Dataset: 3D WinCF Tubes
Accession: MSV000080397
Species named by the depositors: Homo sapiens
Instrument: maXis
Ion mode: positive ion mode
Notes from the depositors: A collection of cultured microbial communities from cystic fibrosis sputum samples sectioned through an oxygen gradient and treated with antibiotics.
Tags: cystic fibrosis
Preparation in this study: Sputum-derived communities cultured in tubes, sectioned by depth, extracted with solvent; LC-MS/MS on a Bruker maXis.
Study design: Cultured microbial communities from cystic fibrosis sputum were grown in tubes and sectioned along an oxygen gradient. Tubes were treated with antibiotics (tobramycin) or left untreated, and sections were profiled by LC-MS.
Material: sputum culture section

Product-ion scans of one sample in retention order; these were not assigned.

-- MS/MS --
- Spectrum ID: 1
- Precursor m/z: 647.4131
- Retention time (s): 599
m/z,int
647.4124,100.0
235.1301,58.0
645.4828,41.6
101.0651,26.6
281.1349,25.1
587.3925,23.4
535.2933,19.4
217.1180,15.8
264.2659,15.0
263.1281,14.9
362.1917,14.0
278.1453,13.1
351.3045,13.1
369.3089,11.5
475.2675,10.5
588.3998,10.1
538.3391,10.0
116.0671,9.7

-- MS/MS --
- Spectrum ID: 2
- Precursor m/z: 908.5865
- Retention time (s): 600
m/z,int
575.5034,100.0
162.0720,59.1
576.5058,52.1
339.2906,17.3
311.2545,16.0
905.6340,16.0
577.5094,15.2
908.5930,11.2
548.4058,9.9
560.3265,8.4
334.0893,8.2
819.5947,8.1
163.0733,7.8
184.0679,7.8
252.2994,7.6
372.1242,7.6
743.4894,7.6
185.1375,7.3

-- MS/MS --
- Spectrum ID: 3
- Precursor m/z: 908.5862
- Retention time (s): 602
m/z,int
575.5015,100.0
576.5017,47.5
162.0739,45.5
577.5154,22.0
908.5748,17.6
339.2933,11.8
312.2650,9.2
98.0559,9.0
135.1170,8.9
355.0791,8.3
305.9818,8.2
334.0846,8.1
163.0860,7.9
144.0572,7.5
906.4621,6.6
627.4764,6.2
208.0989,6.2
597.4744,6.2

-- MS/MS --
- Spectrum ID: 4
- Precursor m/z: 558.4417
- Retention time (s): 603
m/z,int
558.4403,100.0
135.1133,13.6
106.0595,12.7
224.1429,12.3
184.1704,11.9
123.0922,11.5
205.0674,11.2
237.1158,11.2
555.3636,11.2
427.3589,10.8
233.2209,10.4
149.0895,10.2
234.1051,10.2
426.4348,10.2
341.7923,9.8
503.8457,9.8
177.1357,9.5
180.1166,9.3

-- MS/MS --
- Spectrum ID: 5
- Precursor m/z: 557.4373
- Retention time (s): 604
m/z,int
557.4374,100.0
89.0521,6.3
269.2167,6.1
374.3433,5.1
485.3316,5.0
90.0563,4.8
498.3714,4.8
282.1909,4.8
130.0310,4.7
340.2721,4.7
133.0956,4.6
330.3026,4.6
183.0765,4.5
262.2563,4.3
186.9892,4.3
539.4943,4.3
157.1022,4.1
99.0899,3.9

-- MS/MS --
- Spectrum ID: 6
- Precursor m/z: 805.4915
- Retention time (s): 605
m/z,int
415.1735,100.0
471.2383,94.5
184.0709,66.3
527.2974,53.3
805.4985,36.5
675.3507,33.3
528.3057,31.1
416.1772,26.0
472.2389,24.8
731.3998,20.6
529.2968,16.0
581.2391,15.7
563.2259,13.8
619.2901,12.5
267.1228,12.2
473.2364,11.9
620.2909,11.8
694.3701,11.1

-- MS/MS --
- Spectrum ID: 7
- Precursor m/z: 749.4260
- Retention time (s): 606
m/z,int
184.0705,100.0
471.2349,52.0
415.1724,41.1
745.4873,23.1
528.2966,22.8
185.0695,20.2
527.2969,18.8
267.1161,17.5
530.2994,17.0
472.2473,16.2
675.4920,15.6
685.4750,14.9
605.5470,14.1
334.1650,13.3
747.4924,13.0
251.0942,12.2
433.2674,12.0
746.6093,12.0

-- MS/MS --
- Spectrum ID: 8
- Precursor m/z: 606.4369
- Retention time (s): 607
m/z,int
322.1650,100.0
276.1595,43.6
304.1512,24.8
434.2884,22.2
323.1673,21.0
606.4329,17.0
435.2929,10.9
217.1215,6.7
277.1634,6.3
324.1674,5.8
235.1286,5.6
258.1486,5.4
280.1511,5.2
192.0638,4.7
216.1367,4.4
207.1322,4.3
389.2864,4.0
547.4187,3.9

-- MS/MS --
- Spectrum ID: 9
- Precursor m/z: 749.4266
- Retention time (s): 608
m/z,int
184.0705,100.0
471.2359,56.4
415.1718,55.2
527.2997,43.1
605.5499,29.8
745.4839,29.6
606.5588,29.1
101.0630,28.2
334.1601,26.6
185.0757,24.0
746.6058,23.3
107.0425,21.9
323.1873,21.4
563.2341,20.8
685.4846,20.8
328.2091,18.2
100.1080,16.8
506.4691,16.8

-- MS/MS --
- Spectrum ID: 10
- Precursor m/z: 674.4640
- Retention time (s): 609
m/z,int
674.4598,100.0
294.1341,50.3
671.4778,28.3
336.2156,16.2
421.2514,15.5
335.2195,14.1
477.3226,13.5
239.0900,13.2
293.1779,12.1
478.3279,12.0
295.1396,11.5
285.1519,10.9
335.1412,10.8
422.2569,10.8
266.1315,10.6
617.3986,10.5
251.0955,10.2
101.0687,10.0

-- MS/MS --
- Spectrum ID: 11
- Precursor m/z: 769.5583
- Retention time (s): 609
m/z,int
334.1656,100.0
352.1756,39.0
408.2399,35.3
295.1144,30.5
332.1447,25.3
335.1669,25.3
288.1587,21.9
184.0708,19.1
306.1703,18.5
101.0650,17.1
337.1265,16.8
350.1585,13.0
351.1791,12.2
464.2997,11.1
353.1802,10.9
711.5274,9.1
374.1603,9.0
307.1680,8.9

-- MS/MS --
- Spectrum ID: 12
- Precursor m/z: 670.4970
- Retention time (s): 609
m/z,int
294.1344,100.0
251.0893,34.5
335.2212,32.2
250.1413,30.8
325.1667,30.0
611.4658,22.4
421.2653,20.7
101.0671,20.0
220.1315,14.9
480.3344,14.8
248.1278,14.7
239.0891,14.6
610.4642,12.9
256.1512,12.5
276.1232,11.9
202.1210,11.8
441.2754,11.6
295.1425,11.5

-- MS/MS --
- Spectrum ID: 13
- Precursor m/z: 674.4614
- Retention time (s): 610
m/z,int
674.4620,100.0
294.1332,48.6
293.1699,28.7
671.4856,24.1
421.2554,21.4
295.1372,19.0
672.4489,18.3
266.1380,17.8
502.3160,16.0
391.2797,14.5
335.2221,14.2
533.3720,14.1
361.2359,13.3
250.1427,12.2
279.0874,11.8
296.1342,11.8
101.0635,11.6
614.4374,11.3

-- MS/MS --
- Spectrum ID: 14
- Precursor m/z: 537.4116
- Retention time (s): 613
m/z,int
537.4116,100.0
255.1581,24.9
282.2793,20.0
110.0726,13.3
191.1441,12.9
496.2666,12.2
133.0865,12.0
176.0684,10.9
355.0718,10.9
284.2821,10.7
261.2113,10.3
401.3008,10.3
314.1998,9.9
517.4833,9.9
301.9847,9.7
519.5202,9.7
223.0490,9.6
349.3639,9.6

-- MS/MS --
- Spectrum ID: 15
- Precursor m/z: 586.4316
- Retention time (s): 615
m/z,int
211.0585,100.0
225.0743,74.2
213.0733,49.4
267.1181,29.0
269.1384,28.1
226.0772,26.3
545.3596,25.8
197.0784,23.4
195.0623,21.6
193.1184,20.7
222.1179,20.0
212.0604,19.4
193.0508,18.9
184.0653,18.2
151.0726,17.8
179.0675,17.2
287.1519,17.2
177.0848,16.5

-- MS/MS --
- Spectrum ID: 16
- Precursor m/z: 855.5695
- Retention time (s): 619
m/z,int
855.5712,100.0
415.2239,38.8
516.3275,18.8
433.2401,18.3
792.5891,17.4
269.1257,15.3
421.2574,15.3
683.4317,15.1
786.5239,14.8
607.4177,14.3
420.1978,14.1
69.9679,12.9
184.0732,12.9
605.3903,12.6
342.1710,12.4
471.2889,12.4
791.5721,12.4
416.2213,12.2

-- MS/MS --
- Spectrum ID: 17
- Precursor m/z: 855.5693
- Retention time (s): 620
m/z,int
855.5632,100.0
415.2209,29.9
421.2584,24.3
433.2303,23.6
477.3186,15.6
416.2310,15.1
434.2312,14.3
575.5107,13.6
378.1831,13.3
149.0892,13.1
478.2065,12.2
274.1939,11.2
184.0741,11.1
382.1604,11.1
527.3510,11.1
272.2093,10.9
180.0977,10.7
332.1803,10.7

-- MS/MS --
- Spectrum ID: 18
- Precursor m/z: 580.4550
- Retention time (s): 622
m/z,int
264.1223,100.0
225.0749,56.8
207.0658,55.4
179.0664,54.9
497.2837,46.5
281.1316,43.4
107.0425,28.5
263.1104,27.6
265.1240,25.2
197.0812,24.3
282.1386,22.6
98.9259,20.8
539.3391,20.8
133.0603,19.3
498.2840,18.4
219.1081,18.2
163.0708,17.5
84.0749,16.7

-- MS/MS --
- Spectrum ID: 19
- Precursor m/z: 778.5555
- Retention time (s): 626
m/z,int
346.1643,100.0
101.0650,50.0
364.1729,25.4
420.2366,17.1
328.1547,13.9
421.2390,12.3
300.1592,11.2
337.1263,8.4
173.0896,8.0
184.0673,7.5
347.1656,7.3
318.1650,6.7
99.0846,6.1
253.0667,6.1
310.1454,6.1
117.0858,5.7
775.5723,5.7
133.0840,5.6

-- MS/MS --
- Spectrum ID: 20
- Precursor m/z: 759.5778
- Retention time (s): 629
m/z,int
184.0712,100.0
759.5753,73.7
253.0677,24.1
185.0789,18.1
478.2321,11.9
101.0651,11.7
185.9866,9.9
345.2217,9.2
647.4557,8.3
701.4942,8.3
520.3644,7.7
163.0712,7.6
320.1482,7.2
451.3749,7.1
352.2951,6.7
101.0811,6.6
496.3389,6.6
233.1699,6.5

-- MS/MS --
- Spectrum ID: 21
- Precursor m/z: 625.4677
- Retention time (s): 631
m/z,int
207.0625,100.0
253.0688,96.1
181.0475,94.4
209.0783,87.4
163.0715,46.9
235.0574,36.0
225.0746,31.6
115.0808,24.4
351.2982,24.2
369.3111,23.6
257.0598,21.1
340.2100,20.3
254.0718,19.2
382.2229,16.3
125.0674,15.7
183.0470,15.7
211.0640,14.9
392.2917,14.3

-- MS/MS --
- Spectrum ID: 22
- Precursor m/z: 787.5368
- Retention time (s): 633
m/z,int
184.0706,100.0
787.5363,50.4
346.1657,27.5
727.5187,26.5
101.0645,22.3
124.0845,18.9
728.5341,16.8
300.1547,15.1
549.4743,12.8
347.1698,11.3
729.5226,11.3
127.1190,10.9
87.0396,10.7
706.5435,9.9
110.0893,9.6
670.4535,9.6
605.5479,9.3
354.2298,9.2

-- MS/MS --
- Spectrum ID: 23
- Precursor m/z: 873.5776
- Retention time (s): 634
m/z,int
873.5774,100.0
689.6375,34.1
814.5746,28.6
813.5759,22.6
792.5781,20.9
390.1924,19.5
758.4768,19.5
792.6224,18.0
246.2147,17.8
760.5002,17.8
372.1786,17.1
184.0656,16.6
232.2025,15.1
373.1956,14.9
430.1879,14.7
165.1032,14.4
148.8496,14.2
628.8677,14.2

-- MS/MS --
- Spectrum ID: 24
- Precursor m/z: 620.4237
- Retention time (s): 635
m/z,int
620.4208,100.0
507.2930,39.2
618.4741,19.2
538.4487,16.2
395.1827,15.7
320.1553,14.4
139.0812,13.9
617.4562,13.3
185.0568,13.1
189.0779,13.0
223.0941,12.8
309.2170,12.4
99.0408,11.9
560.4153,11.9
133.0846,11.5
550.2100,11.3
137.1095,11.1
221.1860,10.8

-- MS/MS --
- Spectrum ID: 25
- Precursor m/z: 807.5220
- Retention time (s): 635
m/z,int
807.5208,100.0
805.5083,68.7
184.0698,21.8
362.1586,15.0
745.4883,12.9
803.5459,12.4
735.4594,12.0
749.4973,11.3
417.2779,11.2
747.4792,11.2
124.9965,9.5
229.1380,9.5
110.0665,9.3
332.1777,9.3
127.1415,9.1
251.0887,9.1
675.4563,8.9
705.5455,8.9

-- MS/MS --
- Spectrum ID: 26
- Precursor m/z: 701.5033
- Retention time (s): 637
m/z,int
184.0706,100.0
701.5073,70.1
563.5025,26.1
251.0920,13.2
564.5048,10.6
119.0797,9.8
269.0997,9.3
320.1459,8.6
256.1310,8.2
95.0792,7.9
292.1552,7.6
239.2341,7.3
157.1241,7.1
185.0717,7.1
589.3868,7.1
488.2949,6.0
605.5444,6.0
432.2314,5.9

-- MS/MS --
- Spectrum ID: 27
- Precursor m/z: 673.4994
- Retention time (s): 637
m/z,int
673.4971,100.0
119.0804,69.9
545.3933,21.0
670.4275,19.5
391.2397,12.4
445.0317,10.7
120.0935,10.6
140.0790,10.6
671.4400,10.6
99.0792,10.2
89.0481,9.6
118.0674,9.6
135.0731,9.3
203.1306,9.2
256.1694,9.2
244.8467,8.9
467.3500,8.9
614.2714,8.9

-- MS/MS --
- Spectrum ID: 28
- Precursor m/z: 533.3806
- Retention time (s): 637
m/z,int
282.2769,100.0
533.3834,88.2
378.2918,21.4
266.1651,20.8
137.1264,20.4
121.0977,18.8
139.0728,17.9
421.2562,17.9
219.1768,15.9
238.1924,14.4
531.3616,14.2
133.1003,13.2
248.2395,13.2
267.1929,13.0
310.1328,13.0
111.0404,12.6
299.3058,12.6
443.0337,12.6

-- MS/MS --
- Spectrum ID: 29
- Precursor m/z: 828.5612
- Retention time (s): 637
m/z,int
828.5598,100.0
760.4868,76.1
184.0710,52.2
762.4874,41.4
761.4858,35.7
393.1767,28.1
392.1632,21.2
130.0947,18.5
477.3160,18.5
557.3611,18.2
127.0763,16.3
99.0782,16.0
514.1787,16.0
232.1293,15.8
688.3127,15.5
115.0754,15.3
319.6710,15.3
341.1018,15.3

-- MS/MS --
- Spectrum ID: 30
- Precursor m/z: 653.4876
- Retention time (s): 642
m/z,int
653.4910,100.0
267.0832,28.5
369.3087,16.8
221.0731,15.4
351.2970,13.3
141.0595,13.0
650.4953,12.5
651.5655,12.5
352.2849,12.2
135.1100,11.9
587.2370,11.3
115.0849,11.0
124.0845,10.9
282.3158,10.7
366.3030,10.3
101.0649,10.1
118.0825,10.1
131.0624,9.8

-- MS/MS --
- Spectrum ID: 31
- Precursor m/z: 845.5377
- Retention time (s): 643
m/z,int
845.5388,100.0
842.5710,35.0
367.1343,30.3
184.0688,24.9
349.1320,22.5
115.0711,20.6
270.0919,20.1
843.5646,19.2
311.1453,18.2
124.0801,17.9
117.0866,17.6
186.1206,17.3
503.1989,17.3
843.6060,16.8
163.1037,16.5
179.1468,16.5
764.8882,16.3
144.1081,16.0

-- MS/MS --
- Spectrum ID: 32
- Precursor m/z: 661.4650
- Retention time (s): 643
m/z,int
661.4639,100.0
440.2276,37.0
523.4732,32.2
553.3549,30.9
659.4555,26.8
324.1326,25.5
380.2108,23.0
115.0797,19.9
260.1200,18.6
492.3373,18.6
549.3347,18.6
550.3702,18.6
219.2074,18.4
362.1976,18.4
245.2263,17.6
552.3497,17.6
494.3556,17.1
173.1474,16.8

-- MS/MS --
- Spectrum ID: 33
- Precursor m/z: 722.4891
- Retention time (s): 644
m/z,int
719.4688,100.0
722.4902,78.8
720.4737,62.1
285.0967,53.8
267.0865,49.0
577.5073,39.2
661.4584,32.0
563.5013,26.4
184.0687,24.3
578.5101,22.1
164.0035,19.4
542.4833,18.5
666.4804,18.3
352.1610,16.5
663.4259,16.4
268.0834,15.8
229.1438,15.5
608.3362,15.5

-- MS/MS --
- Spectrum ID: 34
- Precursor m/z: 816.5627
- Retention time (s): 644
m/z,int
816.5555,100.0
813.5606,93.8
323.1115,85.2
814.5545,53.7
184.0705,44.3
379.1722,40.1
575.5052,40.1
305.0985,38.6
760.4905,31.9
324.1129,28.5
576.5108,23.3
313.0926,22.8
283.1173,21.0
185.0753,20.5
509.2956,20.0
397.1813,19.8
204.0696,19.3
240.8199,19.3

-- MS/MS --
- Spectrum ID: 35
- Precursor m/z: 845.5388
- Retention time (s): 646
m/z,int
845.5368,100.0
184.0710,27.3
785.5126,19.2
679.4457,18.3
332.1235,17.6
843.6296,17.4
96.9195,16.7
123.1124,16.4
843.5753,16.4
546.3279,16.0
349.1277,15.7
101.0651,15.5
165.1031,15.5
351.1915,15.1
735.4312,14.4
404.3852,14.1
348.1410,13.9
379.1093,13.9

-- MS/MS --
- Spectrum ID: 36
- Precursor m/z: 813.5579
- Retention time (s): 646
m/z,int
323.1100,100.0
813.5588,54.0
362.1587,53.3
184.0714,50.6
305.0983,47.3
259.0903,37.1
379.1782,36.1
397.1814,28.2
360.1482,27.6
753.5405,26.8
437.2372,24.3
436.2283,20.0
380.1726,19.4
306.0978,18.3
324.1125,17.8
454.2540,17.7
453.2562,17.3
754.5338,17.2

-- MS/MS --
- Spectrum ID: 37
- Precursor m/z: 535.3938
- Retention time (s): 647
m/z,int
282.2768,100.0
535.3871,28.3
299.3086,17.2
423.2687,15.6
283.2796,12.0
515.3103,11.0
61.9063,10.7
487.3440,9.0
283.3367,8.9
311.3064,8.7
177.1620,8.6
241.1898,8.6
251.1700,8.5
379.3175,8.5
391.3552,8.5
310.3127,8.3
281.2922,8.0
421.2495,7.9

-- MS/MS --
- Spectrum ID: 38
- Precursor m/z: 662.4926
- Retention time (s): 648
m/z,int
662.4955,100.0
660.4781,25.2
552.3524,20.0
550.3666,18.6
493.3253,16.3
229.0671,15.8
548.3566,15.3
552.4432,12.6
506.3407,12.5
324.1407,12.1
660.6422,11.7
549.3436,11.4
390.2582,11.1
446.3191,11.0
523.4634,10.2
524.4824,10.1
257.0617,9.9
438.2403,9.8

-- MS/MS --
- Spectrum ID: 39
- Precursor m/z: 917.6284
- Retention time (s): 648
m/z,int
917.6242,100.0
124.0792,28.2
351.1094,25.9
915.6149,25.3
158.9613,19.3
793.5734,19.1
307.1138,18.8
310.2651,18.8
166.1078,18.5
101.0647,18.3
407.1721,17.7
352.1152,17.5
339.1397,17.0
322.1273,16.7
489.2497,16.7
427.7856,16.5
748.4651,16.5
363.2043,16.2

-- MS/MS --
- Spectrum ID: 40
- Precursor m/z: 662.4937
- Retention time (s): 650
m/z,int
662.4959,100.0
550.3687,27.6
552.3507,26.9
324.1434,24.7
660.6433,23.3
660.4796,21.9
524.4761,18.9
260.1427,18.5
216.1314,18.3
523.5789,17.6
580.0432,17.6
264.2619,16.0
116.0649,15.8
234.1469,15.8
389.3329,15.8
257.0642,15.5
326.1220,15.3
660.5944,15.3

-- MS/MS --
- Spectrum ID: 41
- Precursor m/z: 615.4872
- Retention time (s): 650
m/z,int
177.0844,100.0
309.2001,45.5
337.2362,29.8
178.0853,28.9
193.1158,28.9
497.3869,24.5
197.0775,20.8
207.0620,19.9
470.3592,18.3
181.0811,17.3
469.3493,14.5
338.2311,13.9
120.1349,13.0
155.1031,12.5
381.2566,12.3
251.1230,12.2
336.3312,12.0
432.9992,12.0

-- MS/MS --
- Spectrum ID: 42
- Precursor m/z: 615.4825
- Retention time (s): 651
m/z,int
177.0859,100.0
337.2329,79.0
193.1179,39.1
179.0669,38.5
309.2040,36.8
178.0846,32.5
469.3466,27.8
507.3336,27.6
225.0738,22.2
194.1184,20.8
191.0988,20.2
197.0783,17.7
109.0987,15.4
612.6370,15.4
308.1451,14.6
124.0824,14.4
339.2834,14.0
123.1188,13.6

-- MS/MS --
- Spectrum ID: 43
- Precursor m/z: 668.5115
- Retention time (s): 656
m/z,int
279.0850,100.0
297.0970,66.5
235.0958,43.6
666.5943,31.6
281.1000,23.9
233.0806,20.5
261.0750,20.2
665.4843,16.9
149.0532,16.6
236.1262,16.1
179.2162,15.9
81.0620,15.4
240.2372,15.4
212.0828,14.9
174.0722,14.5
251.0869,14.5
205.0875,14.2
277.2246,14.2

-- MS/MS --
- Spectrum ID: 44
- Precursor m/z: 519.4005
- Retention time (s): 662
m/z,int
519.4027,100.0
101.0667,14.2
373.1557,14.0
282.2409,13.6
296.3251,13.4
95.0810,13.2
202.1172,12.4
237.1444,11.8
270.3169,11.8
257.0957,11.5
399.2475,11.5
111.0737,11.1
237.1041,11.1
483.4065,11.1
502.3796,10.5
517.4539,10.5
271.2099,10.1
107.0813,9.7

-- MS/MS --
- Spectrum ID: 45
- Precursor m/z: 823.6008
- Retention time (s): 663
m/z,int
334.1620,100.0
374.1597,98.0
448.2309,47.7
464.2971,46.9
392.1700,41.0
760.4899,27.2
375.1603,24.3
352.1722,23.7
332.1485,23.5
300.1597,21.7
820.5246,21.1
335.1646,20.5
449.2352,20.2
446.2795,19.0
393.1689,17.7
477.3158,15.9
504.2936,15.3
759.4869,15.3

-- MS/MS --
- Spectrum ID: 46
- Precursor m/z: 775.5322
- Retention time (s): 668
m/z,int
775.5274,100.0
184.0707,15.7
649.4671,9.1
575.3414,8.4
173.1552,8.1
149.0869,7.6
251.0818,7.6
217.0891,7.5
286.9460,7.5
772.5143,7.5
223.0845,7.4
477.3118,7.0
151.0976,6.9
281.0701,6.8
148.0813,6.6
196.0145,6.6
252.0954,6.6
391.2823,6.5

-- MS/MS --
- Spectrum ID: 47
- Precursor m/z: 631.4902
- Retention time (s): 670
m/z,int
629.4736,100.0
631.4909,52.1
319.2301,36.3
257.2463,23.2
375.2541,19.4
416.0524,17.8
168.0742,14.5
177.0857,14.2
213.0715,14.2
124.1201,14.0
132.1001,14.0
121.0607,13.3
158.0159,13.3
233.0664,13.3
628.9769,13.0
312.0090,12.3
214.0746,11.6
134.1023,11.4

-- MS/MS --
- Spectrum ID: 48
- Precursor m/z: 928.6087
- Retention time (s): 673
m/z,int
928.6096,100.0
390.1906,19.6
391.1954,15.0
124.0815,12.4
373.1783,11.9
868.5875,10.3
760.4885,10.2
372.1726,9.5
173.0999,9.4
123.0853,8.1
408.1970,8.1
207.1244,7.7
368.2602,7.5
492.6806,7.4
909.7481,7.2
869.6097,6.9
925.7310,6.9
392.2358,6.5

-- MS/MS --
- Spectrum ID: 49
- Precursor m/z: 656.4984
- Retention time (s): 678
m/z,int
225.0741,100.0
226.0767,12.5
179.0700,12.4
544.3553,10.8
197.0771,10.6
207.0624,9.2
248.2086,5.1
545.3705,5.1
546.3858,4.8
253.0726,4.7
189.0123,4.6
243.0756,4.3
546.4549,4.0
123.1189,3.8
208.0664,3.8
467.3450,3.8
146.1095,3.8
198.0823,3.6

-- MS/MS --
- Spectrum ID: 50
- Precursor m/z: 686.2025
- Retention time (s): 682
m/z,int
359.0303,100.0
429.0883,99.9
225.0740,98.1
355.0685,79.9
549.4866,71.4
360.0287,51.0
239.0948,40.2
341.0165,37.0
149.0397,36.0
430.0885,34.2
299.0641,32.2
225.0383,30.7
221.0815,26.0
356.0641,26.0
222.0834,25.4
342.0209,22.5
361.0291,21.2
227.0393,21.0

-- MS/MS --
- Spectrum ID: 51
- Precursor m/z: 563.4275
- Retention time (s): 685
m/z,int
563.4282,100.0
452.3005,18.2
310.3137,13.2
322.3503,12.3
89.0577,12.0
451.3062,11.2
451.3465,10.7
407.3611,10.4
561.3278,10.4
417.1932,9.7
339.1703,9.4
230.9987,8.9
283.2550,8.9
325.7067,8.9
314.2960,8.8
559.3686,8.5
205.0452,8.0
312.3185,8.0

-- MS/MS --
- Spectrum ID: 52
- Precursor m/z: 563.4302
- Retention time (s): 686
m/z,int
563.4304,100.0
560.5414,29.3
310.3117,27.8
561.3307,22.7
282.2721,20.6
560.3849,17.9
452.3093,17.5
451.3019,15.3
311.3780,13.0
561.5389,12.8
327.3377,12.4
177.1258,12.0
236.9738,12.0
298.2941,11.7
281.2881,11.5
295.1063,11.3
299.3047,11.1
388.2839,10.7

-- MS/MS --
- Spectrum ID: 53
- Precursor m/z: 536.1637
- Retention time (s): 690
m/z,int
299.0610,100.0
281.0522,65.5
221.0844,52.3
301.0547,43.1
344.9763,38.9
147.0608,35.0
415.0387,33.6
359.0269,30.6
300.0563,27.1
283.0416,26.6
149.0418,26.1
282.0480,25.2
150.0435,24.8
167.0524,24.3
162.9917,23.6
262.2542,20.6
177.9908,18.1
534.4800,17.4

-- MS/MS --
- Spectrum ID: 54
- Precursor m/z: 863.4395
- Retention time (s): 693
m/z,int
863.4364,100.0
861.5721,47.1
119.0824,23.8
504.2532,22.3
429.2529,20.6
130.0905,16.3
346.1620,14.4
384.1805,14.4
762.6078,14.4
628.2748,14.0
413.2088,13.8
680.8509,13.8
229.1081,13.6
281.1377,13.6
428.2562,13.6
127.0846,13.4
226.0324,13.2
287.9176,13.2

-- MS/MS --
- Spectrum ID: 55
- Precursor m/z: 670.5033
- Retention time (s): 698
m/z,int
670.5039,100.0
558.3784,33.3
446.2515,8.3
559.3807,6.2
177.0860,4.9
204.1354,4.4
181.0460,4.4
205.1439,4.2
150.0867,3.7
277.1213,3.7
447.2549,3.6
428.2399,3.4
239.0937,3.1
292.1935,3.0
429.2567,2.7
276.1603,2.7
239.1235,2.7
95.0363,2.6

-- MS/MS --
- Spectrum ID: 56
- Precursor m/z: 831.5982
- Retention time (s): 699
m/z,int
831.6001,100.0
285.0965,22.9
829.6361,14.6
184.0677,14.1
295.0970,13.6
382.2280,13.2
773.6068,13.0
381.1561,12.5
326.0957,12.3
180.0958,12.0
382.1562,12.0
720.4896,12.0
267.0836,11.8
286.1024,11.8
828.6727,11.6
307.0836,11.4
355.0653,11.1
325.1041,10.9

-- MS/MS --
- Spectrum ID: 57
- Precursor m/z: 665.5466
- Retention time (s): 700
m/z,int
276.1214,100.0
204.1359,54.6
277.1248,20.4
295.1349,19.8
294.1321,16.1
202.1188,14.8
174.1229,13.8
662.4672,13.0
121.0577,8.9
250.1422,8.5
249.1293,8.4
558.3870,8.0
177.1239,7.1
150.0858,6.7
135.0720,6.3
663.4655,5.8
159.1173,5.7
205.1414,5.5

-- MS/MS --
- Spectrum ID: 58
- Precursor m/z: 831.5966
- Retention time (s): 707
m/z,int
831.5962,100.0
760.4940,18.6
325.0871,18.0
247.1641,16.4
246.1525,9.7
828.6192,9.7
381.1797,9.3
382.1577,9.3
167.9809,9.1
335.2213,9.0
829.5751,9.0
267.8791,8.9
308.0838,8.9
646.4366,8.7
327.1038,8.5
337.1457,8.1
279.0984,7.8
184.0739,7.7

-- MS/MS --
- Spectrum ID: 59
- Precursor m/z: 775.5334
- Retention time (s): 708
m/z,int
775.5371,100.0
184.0730,35.1
265.0714,25.4
101.0892,18.5
316.1702,17.6
190.0991,15.8
187.1532,15.3
320.1556,15.3
284.0787,15.1
124.0902,14.9
176.0716,14.4
125.0809,13.1
663.4057,13.1
133.0778,12.8
219.0686,12.8
193.1287,12.6
220.1085,12.6
325.2119,12.6

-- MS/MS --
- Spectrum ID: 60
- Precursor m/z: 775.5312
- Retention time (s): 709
m/z,int
775.5364,100.0
265.0701,19.5
193.0873,16.0
309.0810,11.4
772.5085,11.4
665.4464,11.0
651.5362,8.8
294.9765,8.7
349.2574,8.7
432.2481,8.7
590.3743,8.5
201.9600,8.3
307.0818,8.3
381.3078,8.3
409.3336,8.1
562.3204,8.0
677.4738,8.0
308.0788,7.8
